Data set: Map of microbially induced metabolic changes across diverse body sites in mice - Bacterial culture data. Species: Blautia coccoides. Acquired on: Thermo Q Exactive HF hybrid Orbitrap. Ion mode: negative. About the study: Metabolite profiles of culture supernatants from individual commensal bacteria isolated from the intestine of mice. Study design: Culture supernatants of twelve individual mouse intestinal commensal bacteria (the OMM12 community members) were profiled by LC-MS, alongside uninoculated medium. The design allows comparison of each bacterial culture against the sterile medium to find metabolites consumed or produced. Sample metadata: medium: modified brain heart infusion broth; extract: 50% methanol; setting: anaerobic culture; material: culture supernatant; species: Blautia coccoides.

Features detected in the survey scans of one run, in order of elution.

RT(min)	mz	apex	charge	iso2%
7.80	358.197	9.2e4	1	-
7.80	409.182	4.9e4	1	-
7.80	272.160	4.6e4	-	-
7.80	318.736	2.0e4	-	-
7.80	326.132	1.5e4	-	-
7.80	380.181	1.5e4	-	-
7.80	374.170	1.1e4	-	-
7.80	309.155	1.1e4	-	-
7.81	383.228	2.9e4	-	-
7.81	615.312	2.7e4	1	-
7.81	511.215	2.7e4	1	-
7.81	373.207	2.0e4	1	-
7.81	304.129	1.3e4	-	-
7.81	431.249	1.2e4	-	-
7.82	285.105	4.2e4	1	-
7.82	357.213	3.1e4	1	-
7.82	495.187	2.8e4	1	-
7.82	278.113	1.4e4	-	-
7.82	173.092	1.4e4	-	-
7.84	219.080	1.1e5	1	4
7.84	251.103	2.6e4	-	-
7.84	384.173	2.4e4	1	-
7.84	215.103	2.2e4	-	-
7.84	159.869	2.0e4	-	-
7.84	271.069	1.8e4	-	-
7.84	143.118	1.8e4	-	-
7.84	287.067	1.4e4	-	-
7.85	323.082	3.1e4	-	-
7.85	358.124	1.7e4	-	-
7.85	188.105	1.2e4	-	-
7.87	540.229	1.5e4	-	-
7.87	260.103	1.4e4	-	-
7.89	178.880	6.5e4	-	-
7.89	247.809	5.0e4	-	-
7.89	279.097	3.2e4	1	-
7.89	112.963	2.7e4	-	-
7.89	226.801	2.5e4	-	-
7.89	121.913	2.3e4	-	-
7.89	249.807	2.1e4	-	-
7.89	415.218	1.7e4	1	-
7.90	432.172	7.9e4	1	-
7.90	468.149	4.7e4	1	37
7.90	480.174	3.8e4	-	-
7.90	159.869	3.6e4	-	-
7.90	491.155	3.1e4	-	-
7.90	180.878	2.7e4	-	-
7.90	336.155	2.3e4	1	-
7.90	517.189	2.1e4	-	-
7.90	560.084	2.0e4	-	-
7.90	316.132	2.0e4	-	-
7.90	315.166	2.0e4	-	-
7.90	531.258	1.8e4	-	-
7.90	522.204	1.6e4	-	-
7.90	277.118	1.5e4	-	-
7.91	643.311	6.7e4	1	-
7.91	486.255	1.9e4	-	-
7.91	387.223	1.7e4	-	-
7.91	439.218	1.3e4	-	-
7.92	292.129	3.5e4	-	-
7.92	316.113	3.0e4	-	-
7.92	356.181	2.5e4	1	-
7.92	152.995	1.5e4	-	-
7.92	290.117	1.1e4	-	-
7.94	324.080	3.6e4	-	-
7.94	421.207	1.8e4	-	-
7.94	273.087	1.6e4	1	-
7.94	327.129	1.2e4	-	-
7.94	534.252	1.1e4	-	-
7.95	512.270	9.0e4	1	3
7.95	224.802	7.3e4	-	-
7.95	251.103	5.2e4	1	-
7.95	293.113	4.6e4	-	-
7.95	343.197	3.5e4	-	-
7.95	346.143	2.3e4	-	-
7.95	644.339	2.3e4	1	-
7.95	603.284	2.2e4	1	-
7.95	444.244	2.0e4	-	-
7.95	226.799	1.8e4	-	-
7.95	303.166	1.4e4	-	-
7.95	98.906	1.3e4	-	-
7.95	348.157	1.3e4	-	-
7.96	134.864	7.1e4	-	-
7.96	270.145	6.8e4	1	-
7.96	468.281	5.1e4	1	-
7.96	134.865	4.8e4	-	-
7.96	357.213	4.3e4	1	-
7.96	136.862	3.1e4	-	-
7.96	326.132	2.2e4	-	-
7.96	260.103	2.2e4	-	-
7.96	370.158	1.9e4	-	-
7.96	576.232	1.7e4	-	-
7.96	715.276	1.6e4	-	-
7.96	349.171	1.2e4	-	-
7.97	242.077	9.2e4	1	-
7.97	400.218	8.5e4	1	-
7.97	687.417	8.0e4	1	7
7.97	206.102	5.0e4	1	-
7.97	320.127	2.9e4	-	-
7.97	249.090	2.5e4	-	-
7.97	146.082	1.4e4	-	-
7.97	696.391	1.1e4	1	-
7.99	626.313	6.7e4	-	-
7.99	116.071	5.6e4	-	-
7.99	314.171	5.1e4	1	-
7.99	378.177	4.4e4	-	-
7.99	544.242	4.1e4	1	-
7.99	212.114	2.0e4	-	-
7.99	129.103	1.9e4	-	-
7.99	408.080	1.6e4	-	-
7.99	313.114	1.2e4	-	-
7.99	313.100	1.2e4	-	-
8.00	602.281	7.6e4	1	-
8.00	344.181	5.2e4	1	-
8.00	314.132	3.6e4	-	-
8.00	400.168	2.2e4	-	-
8.00	322.139	2.1e4	-	-
8.00	324.166	1.2e4	-	-
8.01	284.160	3.4e4	1	-
8.01	672.234	1.8e4	-	-
8.03	343.197	8.3e4	1	-
8.03	230.063	7.7e4	1	-
8.03	230.113	4.8e4	-	-
8.03	158.043	3.6e4	-	-
8.03	254.025	3.6e4	-	-
8.03	202.011	2.6e4	-	-
8.03	358.158	2.3e4	-	-
8.03	225.048	2.3e4	-	-
8.03	413.239	2.2e4	1	-
8.03	72.009	2.0e4	-	-
8.03	356.142	1.4e4	-	-
8.03	386.119	1.4e4	-	-
8.03	322.012	1.3e4	-	-
8.03	119.047	1.3e4	-	-
8.03	617.295	1.1e4	-	-
8.04	205.064	9.4e4	-	-
8.04	385.207	7.6e4	1	-
8.04	156.027	6.6e4	-	-
8.04	229.079	6.6e4	-	-
8.04	193.072	6.5e4	-	-
8.04	630.296	5.1e4	-	-
8.04	357.213	4.2e4	-	-
8.04	327.116	4.2e4	1	-
8.04	315.166	3.5e4	1	-
8.04	342.140	3.3e4	-	-
8.04	281.113	2.7e4	-	-
8.04	522.291	1.6e4	1	-
8.04	303.174	1.4e4	-	-
8.04	142.981	1.3e4	-	-
8.04	290.113	1.2e4	-	-
8.04	357.140	1.2e4	-	-
8.05	397.218	6.0e4	-	-
8.05	718.373	5.4e4	1	-
8.05	290.087	2.8e4	1	-
8.05	286.077	2.2e4	-	-
8.05	393.186	1.7e4	-	-
8.05	271.090	1.5e4	-	-
8.05	401.202	1.4e4	-	-
8.05	103.051	1.1e4	-	-
8.05	334.142	1.1e4	-	-
8.06	285.105	8.9e4	1	-
8.06	548.245	4.4e4	-	-
8.06	278.113	2.7e4	-	-
8.06	265.093	2.6e4	-	-
8.06	341.181	2.5e4	1	-
8.06	189.062	1.8e4	-	-
8.06	617.274	1.5e4	1	-
8.06	146.056	1.1e4	-	-
8.06	476.150	1.1e4	-	-
8.08	472.239	7.4e4	1	-
8.08	262.085	3.7e4	-	-
8.08	484.275	2.3e4	-	-
8.08	427.218	1.7e4	-	-
8.08	208.082	1.7e4	-	-
8.08	350.134	1.5e4	-	-
8.08	227.103	1.5e4	-	-
8.08	672.334	1.4e4	1	-
8.09	250.093	1.0e5	1	-
8.09	439.218	3.5e4	1	-
8.09	360.176	3.4e4	-	-
8.09	253.079	2.0e4	-	-
8.09	364.147	1.4e4	-	-
8.10	237.087	1.1e5	1	-
8.10	316.150	9.6e4	1	-
8.10	241.080	8.6e4	-	-
8.10	454.265	4.0e4	1	-
8.10	386.153	3.4e4	-	-
8.10	302.134	1.9e4	-	-
8.10	417.234	1.8e4	-	-
8.10	327.166	1.6e4	-	-
8.10	688.326	1.6e4	-	-
8.10	305.074	1.2e4	-	-
8.10	136.862	1.2e4	-	-
8.11	447.190	8.2e4	-	-
8.11	235.075	5.4e4	1	-
8.11	349.160	4.1e4	-	-
8.11	473.223	2.3e4	-	-
8.11	113.007	2.2e4	-	-
8.11	320.127	2.1e4	-	-
8.11	356.142	1.9e4	-	-
8.11	344.108	1.4e4	-	-
